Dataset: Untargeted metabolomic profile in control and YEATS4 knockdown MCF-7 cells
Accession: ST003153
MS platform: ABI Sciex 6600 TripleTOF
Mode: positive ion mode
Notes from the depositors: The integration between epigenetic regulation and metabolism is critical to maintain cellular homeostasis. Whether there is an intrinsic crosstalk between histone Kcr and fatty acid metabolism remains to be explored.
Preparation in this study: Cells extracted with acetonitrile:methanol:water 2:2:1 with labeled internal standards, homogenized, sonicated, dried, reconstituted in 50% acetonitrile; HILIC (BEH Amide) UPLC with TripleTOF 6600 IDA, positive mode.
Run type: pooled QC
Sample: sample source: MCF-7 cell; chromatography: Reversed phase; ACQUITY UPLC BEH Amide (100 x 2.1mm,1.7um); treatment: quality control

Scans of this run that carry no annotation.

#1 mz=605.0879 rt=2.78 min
m/e = 77.905; 90.945; 116.901; 136.064; 170.946; 184.081; 203.199; 206.779; 217.249; 247.237; 264.179; 270.845; 283.933; 289.243; 316.692; 330.075; 340.316; 398.024; 431.259; 434.060; 437.019; 437.181; 442.915; 458.040; 492.171; 562.583; 567.785; 603.553
INTENSITY = 17; 17; 17; 34; 17; 17; 17; 17; 17; 17; 17; 17; 17; 17; 17; 17; 17; 17; 15; 15; 15; 15; 17; 17; 17; 17; 17; 100

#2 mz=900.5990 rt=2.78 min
m/e = 57.901; 99.115; 220.050; 294.858; 311.268; 313.280; 385.289; 388.028; 447.353; 454.797; 456.141; 477.289; 505.388; 547.380; 604.555; 605.156; 605.588; 623.537; 624.692; 625.546; 627.942; 628.830; 635.912; 658.294; 665.591; 729.402; 786.859; 826.508
INTENSITY = 2; 2; 2; 2; 2; 6; 2; 4; 2; 2; 2; 2; 2; 2; 4; 2; 2; 100; 2; 2; 2; 2; 2; 2; 2; 2; 2; 2

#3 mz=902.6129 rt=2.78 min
m/e = 148.986; 183.072; 192.048; 277.922; 311.258; 312.251; 313.285; 320.384; 339.313; 347.655; 365.189; 379.398; 385.303; 391.883; 411.448; 457.381; 489.802; 544.494; 599.517; 621.521; 622.527; 623.541; 623.906; 624.538; 625.546; 642.588; 644.578; 847.144
INTENSITY = 3; 3; 3; 3; 3; 3; 3; 3; 7; 3; 3; 3; 3; 3; 3; 3; 3; 3; 3; 3; 3; 36; 3; 7; 100; 3; 3; 7

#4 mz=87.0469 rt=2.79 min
m/e = 40.033; 41.001; 42.037; 43.022; 46.929; 49.952; 58.940; 60.964; 62.979; 66.000; 67.963; 69.086; 70.035; 71.017; 79.029; 79.949; 80.967; 81.941; 82.929; 84.990; 87.046
INTENSITY = 21; 21; 21; 100; 21; 21; 25; 21; 21; 21; 21; 21; 21; 21; 21; 21; 21; 21; 21; 21; 21

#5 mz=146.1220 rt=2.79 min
m/e = 43.019; 60.083; 87.046
INTENSITY = 59; 3; 100

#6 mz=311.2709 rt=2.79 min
m/e = 40.910; 43.022; 57.073; 58.071; 59.058; 69.071; 76.909; 86.102; 87.047; 97.063; 121.105; 136.069; 137.048; 149.096; 156.020; 179.040; 181.075; 183.974; 209.126; 214.209; 223.996; 246.120; 250.999; 255.159; 265.094; 275.171; 284.137; 294.072
INTENSITY = 3; 6; 6; 3; 3; 3; 3; 3; 100; 3; 3; 11; 3; 3; 3; 6; 3; 3; 3; 3; 3; 3; 3; 3; 3; 3; 3; 3

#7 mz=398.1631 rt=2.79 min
m/e = 97.033; 100.112; 105.057; 109.922; 126.103; 132.003; 136.066; 215.115; 237.945; 266.092; 270.008; 270.926; 272.722; 274.065; 274.942; 275.343; 275.889; 277.201; 277.322; 278.001; 281.254; 289.795; 290.830; 291.113; 297.051; 311.159; 333.952; 357.078
INTENSITY = 9; 5; 5; 5; 5; 5; 100; 5; 5; 5; 4; 4; 5; 4; 4; 4; 4; 4; 4; 4; 4; 4; 4; 4; 5; 5; 5; 9

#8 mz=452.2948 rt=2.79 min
m/e = 57.070; 67.056; 69.072; 71.084; 79.054; 81.073; 81.887; 83.085; 86.101; 95.091; 97.102; 104.110; 109.104; 111.120; 113.931; 121.108; 123.120; 123.915; 135.116; 136.066; 137.044; 139.905; 149.139; 161.104; 163.160; 219.217; 237.224; 311.268
INTENSITY = 2; 2; 5; 2; 2; 4; 2; 7; 4; 4; 4; 4; 2; 4; 2; 4; 2; 2; 2; 4; 2; 2; 2; 2; 2; 4; 4; 100

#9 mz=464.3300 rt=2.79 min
m/e = 44.050; 72.001; 73.045; 89.057; 98.982; 129.999; 154.944; 162.963; 173.934; 179.118; 207.020; 210.221; 223.029; 291.300; 309.088; 311.261; 337.986; 341.016; 342.034; 343.028; 354.899; 387.057; 387.217; 395.114; 418.775; 431.107; 449.931; 452.361
INTENSITY = 18; 9; 9; 9; 9; 9; 9; 9; 9; 9; 9; 9; 9; 9; 9; 100; 9; 9; 18; 9; 9; 9; 9; 9; 9; 9; 9; 18

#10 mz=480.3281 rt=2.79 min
m/e = 43.921; 44.050; 62.061; 67.056; 81.071; 83.088; 86.097; 97.104; 98.986; 104.110; 107.092; 109.104; 124.023; 135.120; 137.137; 142.031; 155.014; 184.081; 198.064; 216.066; 247.250; 258.118; 265.268; 308.305; 339.303; 450.328; 462.312; 468.332
INTENSITY = 1; 69; 11; 1; 1; 4; 1; 1; 1; 15; 1; 1; 1; 1; 1; 2; 7; 13; 1; 2; 1; 1; 2; 7; 100; 2; 2; 5

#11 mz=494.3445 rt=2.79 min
m/e = 60.080; 86.101; 104.110; 125.000; 184.079; 258.113; 311.268; 341.320; 476.332; 494.344
INTENSITY = 1; 4; 69; 1; 100; 2; 4; 3; 9; 35

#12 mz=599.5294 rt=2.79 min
m/e = 71.073; 86.099; 95.088; 104.108; 109.105; 119.092; 120.993; 125.008; 131.075; 133.090; 136.067; 137.133; 139.119; 171.125; 173.127; 177.124; 184.081; 203.193; 239.246; 258.120; 311.273; 313.282; 353.320; 417.269; 435.355; 476.332; 494.347; 599.530
INTENSITY = 3; 3; 4; 50; 3; 3; 1; 1; 1; 1; 3; 1; 1; 3; 3; 3; 81; 3; 3; 4; 4; 15; 3; 3; 3; 23; 100; 35

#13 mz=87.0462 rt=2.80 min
m/e = 40.909; 41.025; 42.026; 43.021; 44.012; 46.035; 48.028; 51.048; 51.921; 53.049; 54.966; 69.013; 73.034; 74.083; 76.061; 87.043
INTENSITY = 12; 13; 13; 100; 12; 12; 12; 12; 12; 12; 13; 12; 12; 12; 12; 13

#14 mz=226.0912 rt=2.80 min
m/e = 42.036; 57.073; 58.067; 61.037; 67.031; 69.046; 73.032; 79.058; 80.054; 80.906; 81.053; 82.032; 85.064; 86.038; 94.045; 95.025; 96.084; 97.034; 107.053; 112.052; 115.074; 122.061; 123.053; 124.056; 127.066; 134.107; 147.061; 151.053
INTENSITY = 3; 3; 3; 3; 3; 6; 3; 6; 3; 3; 6; 3; 3; 3; 3; 12; 3; 3; 6; 100; 3; 6; 6; 3; 3; 3; 3; 3

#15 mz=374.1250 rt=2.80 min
m/e = 43.903; 65.049; 69.037; 71.054; 86.098; 87.045; 92.898; 99.079; 107.029; 112.055; 136.066; 137.072; 143.977; 145.074; 146.069; 167.013; 185.179; 193.001; 205.016; 210.914; 220.178; 235.025; 244.172; 264.138; 285.044; 303.064; 307.937; 321.071
INTENSITY = 15; 15; 46; 15; 15; 15; 31; 31; 15; 31; 100; 31; 15; 15; 15; 15; 15; 15; 31; 15; 15; 15; 15; 15; 31; 46; 15; 31

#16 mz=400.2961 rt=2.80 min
m/e = 42.958; 44.977; 62.037; 68.892; 69.034; 69.885; 70.990; 87.058; 129.885; 133.064; 136.067; 173.064; 190.072; 198.087; 211.222; 221.282; 254.287; 268.244; 296.046; 296.308; 296.680; 314.295; 318.309; 321.063; 330.103; 335.407; 356.335; 398.779
INTENSITY = 40; 40; 17; 17; 40; 17; 17; 60; 20; 100; 20; 40; 20; 20; 20; 20; 20; 20; 17; 20; 17; 20; 20; 20; 20; 20; 20; 20

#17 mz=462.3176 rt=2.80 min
m/e = 45.004; 57.071; 80.944; 101.020; 136.067; 137.880; 147.068; 169.134; 173.832; 207.044; 210.133; 223.063; 282.294; 296.772; 314.871; 315.345; 317.184; 318.663; 318.909; 319.800; 333.054; 341.031; 359.041; 372.905; 385.209; 415.225; 429.114; 455.358
INTENSITY = 18; 18; 18; 18; 36; 18; 36; 18; 36; 36; 18; 18; 36; 18; 15; 15; 18; 15; 15; 15; 18; 100; 18; 18; 18; 36; 36; 18

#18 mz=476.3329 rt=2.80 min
m/e = 44.061; 75.108; 86.100; 89.066; 111.056; 121.009; 136.049; 193.228; 203.793; 228.048; 238.045; 245.930; 263.002; 267.189; 295.102; 313.275; 329.761; 332.003; 335.274; 341.021; 367.979; 391.818; 413.123; 415.222; 433.237; 458.361; 465.802; 476.328
INTENSITY = 25; 25; 25; 50; 50; 25; 25; 25; 25; 25; 25; 25; 25; 25; 25; 25; 25; 25; 25; 25; 25; 25; 25; 25; 50; 25; 25; 100

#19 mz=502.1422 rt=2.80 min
m/e = 44.052; 69.036; 78.078; 91.052; 95.089; 97.066; 105.058; 119.090; 121.101; 135.085; 136.069; 146.006; 149.103; 162.801; 163.153; 164.006; 183.980; 198.018; 199.127; 203.193; 235.030; 330.290; 339.300; 361.292; 433.266; 441.251; 459.280; 502.139
INTENSITY = 16; 8; 4; 4; 4; 4; 4; 8; 8; 4; 78; 4; 8; 4; 4; 4; 4; 4; 4; 4; 8; 8; 8; 24; 8; 8; 100; 12

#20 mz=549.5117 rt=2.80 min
m/e = 43.922; 69.074; 71.089; 73.064; 81.072; 83.081; 95.092; 97.101; 104.108; 109.098; 136.066; 137.150; 139.955; 183.814; 184.083; 187.943; 191.151; 196.057; 207.989; 237.226; 285.797; 287.141; 302.086; 302.352; 338.066; 361.278; 459.268; 495.303
INTENSITY = 50; 50; 50; 50; 50; 50; 50; 100; 100; 50; 50; 50; 50; 50; 100; 50; 50; 50; 50; 50; 50; 50; 50; 50; 100; 50; 100; 100

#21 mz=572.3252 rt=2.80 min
m/e = 101.978; 104.110; 108.041; 136.066; 143.950; 149.125; 182.090; 183.946; 184.075; 186.918; 218.107; 224.918; 262.063; 267.019; 273.860; 276.807; 355.773; 362.110; 391.899; 400.968; 413.248; 427.810; 431.063; 457.282; 462.420; 477.556; 483.270; 513.333
INTENSITY = 13; 65; 13; 100; 13; 13; 26; 13; 13; 13; 13; 13; 76; 13; 13; 13; 13; 13; 13; 13; 13; 13; 13; 13; 13; 13; 13; 13

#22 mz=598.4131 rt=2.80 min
m/e = 60.010; 71.952; 81.024; 102.089; 104.108; 121.106; 130.135; 133.038; 136.070; 183.047; 184.083; 189.974; 209.868; 234.162; 244.838; 262.063; 306.157; 312.270; 313.110; 314.288; 358.381; 362.096; 383.204; 447.169; 519.420; 572.324; 580.411; 598.416
INTENSITY = 11; 11; 11; 11; 43; 21; 11; 11; 21; 11; 43; 11; 11; 32; 11; 11; 11; 21; 11; 11; 11; 43; 11; 11; 21; 32; 21; 100

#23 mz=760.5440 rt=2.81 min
m/e = 86.100; 124.871; 124.999; 134.904; 184.081; 185.080; 186.079; 242.738; 281.065; 283.045; 289.293; 311.283; 313.292; 314.387; 324.269; 333.174; 340.305; 355.958; 357.041; 362.072; 388.809; 408.818; 416.061; 479.782; 491.080; 503.134; 575.523; 598.419
INTENSITY = 3; 3; 3; 3; 100; 8; 3; 3; 3; 3; 3; 3; 3; 3; 3; 3; 3; 3; 3; 3; 3; 3; 5; 3; 3; 3; 50; 5

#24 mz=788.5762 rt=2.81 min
m/e = 86.102; 184.077; 185.080; 339.297; 341.730; 352.314; 364.687; 386.669; 407.347; 408.804; 476.555; 488.027; 524.325; 538.978; 574.667; 575.529; 579.450; 585.569; 585.719; 602.548; 603.552; 603.929; 615.558; 729.265; 760.462; 760.625; 774.579; 786.779
INTENSITY = 5; 22; 5; 5; 5; 5; 5; 5; 5; 5; 5; 5; 5; 5; 5; 27; 5; 5; 5; 5; 100; 5; 5; 5; 5; 63; 5; 5

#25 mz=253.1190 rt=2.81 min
m/e = 43.049; 67.056; 69.037; 73.033; 84.082; 87.046; 94.044; 99.046; 104.895; 110.044; 117.055; 119.038; 124.116; 137.051; 147.064; 159.858; 167.129; 172.100; 173.116; 173.879; 174.218; 175.033; 177.092; 178.867; 189.184; 195.770; 204.956; 248.753
INTENSITY = 2; 5; 2; 2; 2; 7; 5; 2; 5; 2; 2; 7; 2; 100; 2; 2; 2; 2; 2; 2; 2; 2; 2; 2; 2; 2; 2; 2

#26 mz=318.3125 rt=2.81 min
m/e = 44.050; 81.071; 86.100; 101.040; 109.111; 121.108; 123.120; 130.068; 132.085; 137.054; 142.073; 144.087; 146.064; 159.098; 169.145; 170.067; 188.076; 196.169; 205.226; 217.765; 219.111; 222.220; 240.057; 255.173; 264.289; 282.296; 300.300; 305.051
INTENSITY = 29; 29; 14; 14; 14; 14; 14; 29; 43; 43; 14; 29; 29; 100; 14; 14; 29; 14; 12; 12; 12; 14; 14; 14; 29; 58; 43; 14

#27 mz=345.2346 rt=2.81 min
m/e = 44.957; 48.069; 56.052; 86.103; 93.053; 95.093; 97.009; 136.044; 148.135; 155.024; 175.998; 203.115; 208.090; 210.190; 213.171; 219.174; 229.185; 232.154; 233.930; 247.095; 248.205; 265.238; 271.220; 282.199; 300.213; 301.119; 310.198; 328.196
INTENSITY = 50; 25; 100; 25; 25; 25; 25; 25; 25; 25; 25; 25; 25; 100; 25; 25; 25; 25; 25; 25; 25; 50; 25; 50; 50; 25; 50; 50

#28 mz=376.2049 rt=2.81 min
m/e = 44.051; 61.016; 69.071; 86.098; 98.067; 104.054; 141.051; 146.071; 174.062; 203.151; 207.023; 208.896; 210.194; 223.852; 224.025; 224.258; 225.116; 225.918; 226.030; 226.982; 229.034; 230.262; 232.820; 235.165; 237.001; 305.061; 323.837; 331.049
INTENSITY = 4; 4; 4; 100; 4; 17; 4; 8; 4; 8; 4; 4; 4; 4; 4; 4; 4; 4; 4; 4; 4; 4; 4; 4; 4; 4; 4; 4

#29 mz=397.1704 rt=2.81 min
m/e = 86.098; 97.033; 136.064; 137.071; 155.014; 179.059; 205.945; 241.204; 247.878; 250.251; 252.093; 252.993; 253.158; 256.191; 256.972; 259.218; 261.841; 264.711; 266.978; 268.113; 271.801; 276.104; 276.253; 277.224; 296.071; 299.235; 376.278; 397.169
INTENSITY = 16; 24; 100; 8; 8; 8; 8; 7; 7; 7; 7; 7; 7; 7; 7; 8; 7; 7; 7; 7; 7; 7; 7; 8; 8; 8; 24; 16

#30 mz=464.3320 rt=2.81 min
m/e = 44.053; 66.972; 86.099; 155.016; 223.002; 233.017; 267.161; 280.185; 292.308; 293.161; 294.979; 298.224; 310.317; 323.273; 326.990; 328.372; 330.285; 331.136; 332.293; 342.029; 343.012; 370.783; 377.407; 384.729; 431.414; 444.000; 446.331; 461.110
INTENSITY = 100; 33; 33; 33; 33; 33; 33; 33; 67; 29; 29; 29; 67; 33; 29; 29; 29; 29; 29; 33; 33; 33; 33; 33; 33; 33; 33; 33

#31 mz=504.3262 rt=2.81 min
m/e = 44.050; 69.036; 93.052; 104.110; 136.074; 137.010; 145.998; 146.965; 151.052; 155.031; 181.050; 185.049; 199.187; 203.177; 213.017; 224.231; 243.058; 258.052; 297.906; 339.072; 341.312; 347.055; 363.298; 384.093; 412.089; 443.266; 461.285; 504.320
INTENSITY = 7; 7; 3; 7; 7; 3; 3; 3; 13; 3; 3; 3; 7; 3; 3; 3; 3; 3; 3; 10; 10; 7; 17; 10; 7; 17; 100; 22

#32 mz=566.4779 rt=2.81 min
m/e = 104.110; 107.887; 108.003; 138.968; 149.923; 184.083; 206.961; 256.909; 278.168; 332.039; 339.072; 341.301; 347.066; 352.356; 354.020; 363.290; 398.114; 399.683; 402.198; 402.980; 414.103; 443.275; 450.217; 461.285; 476.917; 488.263; 504.323; 548.452
INTENSITY = 100; 20; 20; 20; 20; 40; 20; 20; 20; 20; 20; 20; 17; 17; 17; 20; 17; 17; 17; 20; 40; 20; 20; 80; 20; 20; 20; 40

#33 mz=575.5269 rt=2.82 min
m/e = 41.045; 55.052; 67.060; 69.071; 81.071; 83.086; 85.104; 93.077; 94.070; 95.087; 97.103; 104.115; 107.092; 109.099; 121.103; 123.116; 135.116; 137.136; 149.139; 149.914; 151.150; 177.169; 237.232; 262.054; 265.260; 376.924; 566.466; 575.529
INTENSITY = 2; 5; 5; 2; 5; 7; 2; 2; 2; 7; 9; 2; 5; 5; 7; 2; 5; 5; 2; 2; 2; 5; 11; 7; 9; 5; 5; 100

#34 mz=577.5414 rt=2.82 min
m/e = 41.967; 54.933; 57.071; 71.093; 83.089; 95.087; 97.109; 99.116; 109.107; 121.100; 123.123; 130.130; 133.082; 139.109; 155.105; 237.219; 239.248; 250.133; 262.824; 265.281; 266.269; 267.290; 495.835; 516.180; 517.202; 549.993; 575.516; 577.537
INTENSITY = 10; 10; 19; 10; 10; 10; 10; 10; 29; 19; 10; 10; 10; 10; 10; 10; 19; 10; 10; 10; 10; 10; 10; 19; 19; 10; 100; 98

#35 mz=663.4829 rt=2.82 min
m/e = 104.983; 121.165; 184.079; 199.207; 221.144; 261.256; 297.039; 302.990; 312.236; 317.019; 401.734; 421.921; 457.534; 458.846; 459.096; 459.551; 475.065; 495.306; 507.741; 546.594; 551.355; 577.554; 585.539; 600.783; 607.422; 619.833; 638.647; 663.493
INTENSITY = 13; 13; 13; 13; 13; 13; 13; 13; 13; 13; 26; 13; 11; 11; 13; 11; 13; 39; 13; 13; 68; 39; 13; 13; 100; 13; 13; 87

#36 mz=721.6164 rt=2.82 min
m/e = 72.950; 125.010; 173.003; 173.806; 184.077; 185.080; 187.196; 192.210; 208.831; 217.885; 221.127; 246.287; 259.811; 287.048; 295.305; 305.081; 313.817; 343.014; 345.022; 347.008; 349.006; 365.012; 387.709; 397.046; 607.426; 663.478; 719.978; 721.623
INTENSITY = 1; 1; 1; 1; 100; 1; 3; 1; 1; 1; 1; 3; 1; 1; 1; 1; 1; 3; 1; 1; 1; 1; 1; 1; 3; 4; 3; 19

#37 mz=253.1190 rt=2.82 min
m/e = 63.990; 69.040; 71.050; 73.027; 94.045; 99.028; 117.061; 119.038; 121.058; 124.100; 135.084; 137.051; 137.847; 157.158; 158.121; 158.864; 161.015; 162.024; 168.185; 169.110; 170.856; 173.888; 176.072; 176.173; 191.908; 197.226; 204.952; 240.127
INTENSITY = 3; 3; 3; 3; 3; 3; 3; 5; 3; 3; 3; 100; 3; 2; 2; 2; 2; 2; 2; 2; 2; 2; 2; 2; 3; 3; 3; 3

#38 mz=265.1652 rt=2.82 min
m/e = 53.050; 55.013; 68.974; 72.082; 81.048; 82.030; 102.059; 103.070; 112.042; 114.039; 118.094; 120.084; 120.860; 136.069; 137.054; 146.937; 156.867; 158.080; 162.036; 173.070; 178.058; 184.106; 186.186; 188.095; 196.969; 201.937; 223.985; 251.988
INTENSITY = 3; 3; 4; 11; 4; 4; 8; 4; 4; 8; 4; 100; 4; 47; 19; 4; 4; 8; 4; 4; 4; 3; 3; 3; 11; 4; 31; 4

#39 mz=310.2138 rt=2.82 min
m/e = 72.084; 74.106; 88.049; 101.066; 102.099; 110.062; 114.051; 120.083; 120.918; 133.011; 136.067; 149.026; 150.060; 152.079; 152.859; 156.078; 167.075; 180.072; 186.837; 198.081; 228.842; 229.242; 233.060; 236.138; 246.001; 270.798; 274.176; 292.207
INTENSITY = 25; 25; 25; 50; 25; 25; 25; 25; 25; 25; 25; 25; 25; 25; 25; 25; 25; 100; 50; 50; 50; 25; 25; 50; 25; 25; 25; 50

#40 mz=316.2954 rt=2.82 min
m/e = 44.050; 57.036; 59.049; 67.056; 79.053; 81.073; 83.091; 85.029; 95.062; 109.099; 127.048; 130.060; 141.981; 149.135; 157.082; 178.169; 187.116; 193.965; 238.266; 248.219; 254.063; 256.112; 257.130; 270.121; 271.146; 279.120; 280.272; 299.113
INTENSITY = 16; 16; 16; 32; 16; 16; 16; 48; 16; 16; 16; 16; 16; 32; 16; 16; 16; 14; 16; 16; 16; 64; 32; 16; 16; 16; 100; 16

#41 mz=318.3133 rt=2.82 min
m/e = 44.051; 64.976; 69.008; 81.073; 82.014; 82.943; 83.085; 86.097; 95.085; 97.103; 103.041; 107.095; 121.108; 123.120; 130.072; 132.090; 134.885; 144.092; 159.098; 161.100; 170.071; 173.923; 188.082; 196.806; 215.096; 264.293; 282.296; 300.303
INTENSITY = 32; 11; 11; 22; 11; 11; 11; 32; 22; 22; 11; 22; 22; 11; 11; 11; 11; 11; 32; 11; 11; 11; 43; 11; 22; 32; 100; 22

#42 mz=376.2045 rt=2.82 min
m/e = 61.012; 69.070; 86.099; 98.064; 104.057; 136.072; 138.003; 140.871; 146.069; 147.182; 159.100; 187.083; 203.151; 204.841; 217.143; 234.081; 237.187; 245.133; 255.108; 275.180; 278.348; 279.153; 303.120; 309.794; 314.726; 316.062; 359.355; 360.301
INTENSITY = 11; 4; 100; 4; 20; 4; 4; 4; 11; 4; 4; 4; 8; 4; 4; 3; 4; 4; 4; 3; 3; 3; 4; 4; 4; 4; 4; 4

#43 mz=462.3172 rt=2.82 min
m/e = 44.049; 73.051; 86.098; 103.078; 104.064; 120.845; 147.069; 161.082; 181.794; 200.050; 210.981; 223.058; 250.142; 282.301; 300.971; 302.976; 303.852; 303.957; 311.873; 313.797; 314.380; 314.736; 316.257; 341.021; 344.962; 359.041; 403.945; 429.119
INTENSITY = 25; 25; 25; 25; 25; 25; 50; 25; 25; 25; 25; 25; 25; 25; 21; 21; 21; 21; 25; 21; 21; 21; 21; 100; 21; 25; 25; 25

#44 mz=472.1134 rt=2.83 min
m/e = 100.112; 101.855; 112.028; 140.018; 142.036; 151.052; 155.035; 166.213; 170.023; 183.019; 186.079; 207.129; 212.987; 215.065; 228.058; 243.049; 245.067; 288.918; 290.248; 291.206; 309.073; 324.062; 336.126; 341.039; 341.758; 359.035; 412.395; 454.240
INTENSITY = 33; 33; 33; 100; 33; 33; 100; 33; 33; 67; 33; 33; 33; 33; 67; 100; 67; 29; 29; 29; 33; 33; 33; 33; 33; 67; 33; 33

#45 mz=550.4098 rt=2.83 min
m/e = 60.084; 69.077; 86.097; 95.088; 103.097; 104.111; 109.105; 111.880; 125.003; 125.139; 155.035; 170.908; 179.050; 179.850; 184.077; 186.087; 197.898; 221.096; 237.010; 239.245; 240.116; 240.257; 258.122; 281.060; 338.058; 367.335; 532.398; 550.409
INTENSITY = 1; 1; 4; 1; 1; 60; 1; 1; 2; 2; 2; 1; 1; 1; 54; 1; 1; 2; 2; 1; 1; 1; 5; 1; 2; 2; 13; 100

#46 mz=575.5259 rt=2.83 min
m/e = 55.054; 67.060; 69.074; 81.076; 83.088; 86.095; 88.964; 95.091; 97.108; 104.108; 109.108; 111.086; 121.103; 123.120; 135.121; 149.141; 153.133; 163.160; 184.085; 219.213; 237.237; 262.063; 264.053; 265.270; 532.418; 550.405; 550.524; 575.529
INTENSITY = 2; 2; 4; 6; 4; 2; 2; 6; 4; 6; 2; 2; 2; 2; 4; 4; 4; 4; 10; 4; 4; 6; 4; 6; 4; 29; 4; 100

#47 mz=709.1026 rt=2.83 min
m/e = 90.046; 94.008; 95.088; 177.049; 179.040; 184.077; 232.047; 263.063; 276.969; 283.064; 285.063; 286.154; 303.722; 336.067; 337.033; 337.849; 338.061; 353.098; 355.097; 387.864; 389.072; 390.079; 391.068; 442.081; 444.074; 495.087; 497.081; 575.526
INTENSITY = 2; 2; 2; 5; 2; 2; 2; 2; 2; 18; 6; 2; 2; 100; 2; 2; 96; 3; 3; 2; 50; 3; 37; 29; 49; 3; 3; 10

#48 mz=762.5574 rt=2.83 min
m/e = 49.982; 147.035; 177.043; 184.077; 185.082; 223.203; 278.951; 283.055; 320.947; 336.061; 338.071; 353.043; 358.854; 373.793; 389.055; 391.062; 442.081; 444.092; 497.075; 516.129; 563.406; 575.519; 576.504; 577.544; 578.429; 579.630; 582.092; 589.555
INTENSITY = 11; 11; 22; 44; 22; 11; 11; 11; 11; 71; 44; 11; 11; 11; 11; 22; 22; 22; 11; 11; 11; 22; 11; 100; 11; 11; 11; 11

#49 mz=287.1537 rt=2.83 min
m/e = 64.937; 67.011; 83.116; 146.062; 171.787; 172.041; 175.091; 175.966; 177.906; 180.958; 183.078; 187.860; 188.234; 192.904; 194.081; 197.040; 198.941; 200.052; 201.010; 202.897; 207.026; 208.080; 210.155; 210.828; 211.153; 212.792; 216.754; 219.065
INTENSITY = 100; 100; 100; 100; 86; 86; 86; 86; 86; 86; 86; 86; 86; 86; 86; 86; 86; 100; 86; 86; 86; 86; 86; 86; 86; 86; 86; 86

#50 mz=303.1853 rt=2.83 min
m/e = 67.056; 70.032; 74.009; 76.020; 79.055; 85.016; 86.005; 87.035; 88.041; 95.087; 97.012; 107.061; 111.026; 113.045; 123.027; 126.095; 132.008; 135.118; 137.048; 163.117; 182.162; 197.108; 212.169; 223.123; 240.151; 257.179; 258.163; 286.165
INTENSITY = 16; 16; 16; 8; 8; 8; 8; 8; 16; 8; 25; 8; 8; 8; 8; 8; 8; 8; 16; 33; 56; 16; 16; 25; 100; 16; 33; 16

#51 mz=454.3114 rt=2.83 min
m/e = 44.051; 57.074; 62.063; 71.085; 72.937; 81.067; 85.098; 95.087; 97.106; 104.113; 109.105; 111.121; 122.924; 123.116; 124.016; 133.072; 136.056; 142.036; 155.014; 165.180; 173.025; 184.079; 198.062; 239.252; 240.153; 282.289; 313.285; 393.255
INTENSITY = 27; 1; 7; 1; 1; 1; 2; 2; 1; 1; 1; 1; 1; 2; 1; 2; 1; 1; 4; 1; 1; 4; 2; 2; 2; 5; 100; 4
